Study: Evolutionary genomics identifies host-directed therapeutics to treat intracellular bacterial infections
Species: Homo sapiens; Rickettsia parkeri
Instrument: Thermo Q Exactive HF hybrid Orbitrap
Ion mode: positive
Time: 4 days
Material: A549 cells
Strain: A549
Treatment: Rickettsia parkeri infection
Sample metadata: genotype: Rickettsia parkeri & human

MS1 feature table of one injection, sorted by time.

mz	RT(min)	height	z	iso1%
86.096	3.74	1.5e6	-	-
235.055	3.74	4.3e5	-	-
110.020	3.74	1.4e6	-	-
83.060	3.74	1.3e6	-	-
154.990	3.74	1.0e6	-	-
84.081	3.74	8.0e5	-	-
196.180	3.74	2.7e5	-	-
100.076	3.75	2.5e6	-	-
114.091	3.75	1.2e6	-	-
88.076	3.75	7.1e5	-	-
136.062	3.76	1.5e6	-	-
144.066	3.76	5.4e5	-	-
204.098	3.76	3.3e5	-	-
255.006	3.76	1.9e6	1	10
60.045	3.76	9.8e5	-	-
77.039	3.78	2.7e5	-	-
257.006	3.78	4.4e5	-	-
110.020	3.79	1.0e6	-	-
231.990	3.79	2.6e5	-	-
119.126	3.80	1.2e6	-	-
213.979	3.80	1.1e6	-	-
123.092	3.80	5.1e5	-	-
363.981	3.80	2.3e5	-	-
116.071	3.80	1.2e6	-	-
83.060	3.81	1.2e6	-	-
214.099	3.82	5.1e5	-	-
77.039	3.83	2.8e5	-	-
100.076	3.84	2.5e6	-	-
114.091	3.84	1.1e6	-	-
158.081	3.84	3.8e5	-	-
124.039	3.85	2.0e6	1	7
98.512	3.85	6.0e5	-	-
214.101	3.88	4.0e5	-	-
136.076	3.89	2.6e5	-	-
130.086	3.91	1.3e6	-	-
60.045	3.91	9.2e5	-	-
114.091	3.91	1.1e6	-	-
110.020	3.92	1.2e6	-	-
88.076	3.92	7.4e5	-	-
72.081	3.92	5.4e5	-	-
232.210	3.93	3.0e5	1	23
100.076	3.94	2.4e6	-	-
60.045	3.94	1.0e6	-	-
214.080	3.96	5.2e5	-	-
77.039	3.96	3.0e5	-	-
100.076	3.98	2.4e6	-	-
61.040	3.98	1.1e6	-	-
214.101	4.00	4.7e5	-	-
83.060	4.01	1.4e6	-	-
402.212	4.01	7.2e5	-	-
100.076	4.04	2.4e6	-	-
70.065	4.04	4.0e5	-	-
196.161	4.04	2.5e5	-	-
100.076	4.07	2.5e6	-	-
205.064	4.07	2.1e6	1	12
83.060	4.07	1.3e6	-	-
162.058	4.07	7.0e5	-	-
84.081	4.09	8.7e5	-	-
84.081	4.12	8.9e5	-	-
100.076	4.16	2.4e6	-	-
80.049	4.16	1.5e6	-	-
198.087	4.16	5.6e5	1	9
228.196	4.16	4.7e5	-	-
64.016	4.16	4.0e5	-	-
114.091	4.17	1.2e6	-	-
118.123	4.17	5.8e5	-	-
122.096	4.17	5.2e5	-	-
83.060	4.20	1.3e6	-	-
60.045	4.20	1.1e6	-	-
114.091	4.21	1.1e6	-	-
214.080	4.21	4.1e5	-	-
83.060	4.22	1.1e6	-	-
72.081	4.26	5.2e5	-	-
61.040	4.29	1.1e6	-	-
116.082	4.29	2.9e5	-	-
137.046	4.30	2.6e5	-	-
214.101	4.32	5.9e5	-	-
77.039	4.32	3.4e5	-	-
110.020	4.33	1.2e6	-	-
196.159	4.33	2.5e5	-	-
84.081	4.34	9.8e5	-	-
196.097	4.36	3.4e5	-	-
146.027	4.37	2.0e6	-	-
257.932	4.38	3.0e5	-	-
214.101	4.39	4.0e5	-	-
77.039	4.39	3.0e5	-	-
218.904	4.40	8.7e5	-	-
131.090	4.40	7.8e5	-	-
83.060	4.41	1.4e6	-	-
216.906	4.41	9.2e5	-	-
235.111	4.41	2.8e5	-	-
152.071	4.43	7.0e5	-	-
259.930	4.43	3.1e5	-	-
104.107	4.44	3.3e5	-	-
786.600	4.44	2.2e5	1	61
77.039	4.45	3.1e5	-	-
172.097	4.45	2.2e5	-	-
83.060	4.48	1.6e6	-	-
84.081	4.48	1.3e6	-	-
97.076	4.48	1.0e6	-	-
214.074	4.49	2.3e5	-	-
100.076	4.50	2.4e6	-	-
80.049	4.50	1.1e6	-	-
758.569	4.50	4.4e5	1	51
718.574	4.50	3.4e5	-	-
196.159	4.50	2.6e5	-	-
74.085	4.50	2.4e5	-	-
84.081	4.52	1.7e6	-	-
760.585	4.53	1.4e6	1	41
302.207	4.53	4.0e5	-	-
719.577	4.53	2.3e5	-	-
100.076	4.54	2.3e6	-	-
732.553	4.54	1.8e6	1	47
746.605	4.54	2.7e5	-	-
355.063	4.55	2.5e5	-	-
84.081	4.55	1.6e6	-	-
214.101	4.55	4.5e5	-	-
734.567	4.56	5.3e5	1	40
328.915	4.57	5.4e5	-	-
114.128	4.57	2.8e5	-	-
75.093	4.57	2.9e5	-	-
100.076	4.59	2.4e6	-	-
148.043	4.59	3.0e5	-	-
217.154	4.60	1.3e6	1	7
233.059	4.60	1.1e6	-	-
706.538	4.60	6.0e5	1	51
214.080	4.60	5.7e5	-	-
181.988	4.61	1.1e6	1	13
139.988	4.61	9.6e5	-	-
343.295	4.61	6.0e5	1	23
287.889	4.61	3.2e5	-	-
114.091	4.62	1.2e6	-	-
214.101	4.62	4.5e5	-	-
77.039	4.62	3.4e5	-	-
113.964	4.63	1.0e6	-	-
221.095	4.63	9.2e5	1	14
213.983	4.63	2.6e5	-	-
84.081	4.64	1.9e6	-	-
140.962	4.64	3.9e5	-	-
199.975	4.65	2.5e5	-	-
247.165	4.65	2.2e5	-	-
110.020	4.66	1.5e6	-	-
132.102	4.66	1.5e6	1	7
189.073	4.66	3.4e5	-	-
143.118	4.66	3.2e5	-	-
60.058	4.66	2.7e5	-	-
300.289	4.66	2.7e5	-	-
60.045	4.66	1.1e6	-	-
77.039	4.69	3.2e5	-	-
110.020	4.70	1.5e6	-	-
274.274	4.70	3.8e5	1	20
100.076	4.71	2.4e6	-	-
123.055	4.71	1.8e6	-	-
192.159	4.71	1.2e6	-	-
354.932	4.71	2.5e5	-	-
196.180	4.71	2.5e5	-	-
98.512	4.71	8.4e5	-	-
137.039	4.71	4.4e5	-	-
110.020	4.73	1.8e6	-	-
84.081	4.73	2.2e6	-	-
399.260	4.73	2.6e5	-	-
117.085	4.74	1.3e6	-	-
80.049	4.74	9.8e5	-	-
137.039	4.74	7.2e5	-	-
113.071	4.74	4.7e5	-	-
232.210	4.74	2.8e5	-	-
219.174	4.74	2.5e5	-	-
316.223	4.75	3.5e5	-	-
137.074	4.75	3.1e5	-	-
214.105	4.75	2.5e5	-	-
97.076	4.77	1.8e6	-	-
236.150	4.77	8.9e5	1	12
83.060	4.77	2.6e6	-	-
114.091	4.77	1.3e6	1	9
92.037	4.77	3.2e5	-	-
70.065	4.77	2.5e5	-	-
339.177	4.78	5.5e5	-	-
89.507	4.78	2.5e5	-	-
84.081	4.79	2.5e6	-	-
214.074	4.80	2.6e5	-	-
268.082	4.81	2.5e5	-	-
294.100	4.81	2.4e5	-	-
196.179	4.81	2.3e5	-	-
83.060	4.82	2.6e6	-	-
166.086	4.82	4.4e5	-	-
196.159	4.82	2.9e5	-	-
114.061	4.82	2.8e5	-	-
84.081	4.83	2.6e6	-	-
98.512	4.83	1.2e6	-	-
216.095	4.83	4.5e5	-	-
214.105	4.84	2.7e5	-	-
77.039	4.85	3.7e5	-	-
115.063	4.86	4.8e5	-	-
116.071	4.86	1.7e6	-	-
203.048	4.86	1.4e6	1	10
118.088	4.86	1.1e6	-	-
230.144	4.86	7.1e5	-	-
318.300	4.86	6.7e5	-	-
227.125	4.86	6.0e5	-	-
95.086	4.86	2.6e5	-	-
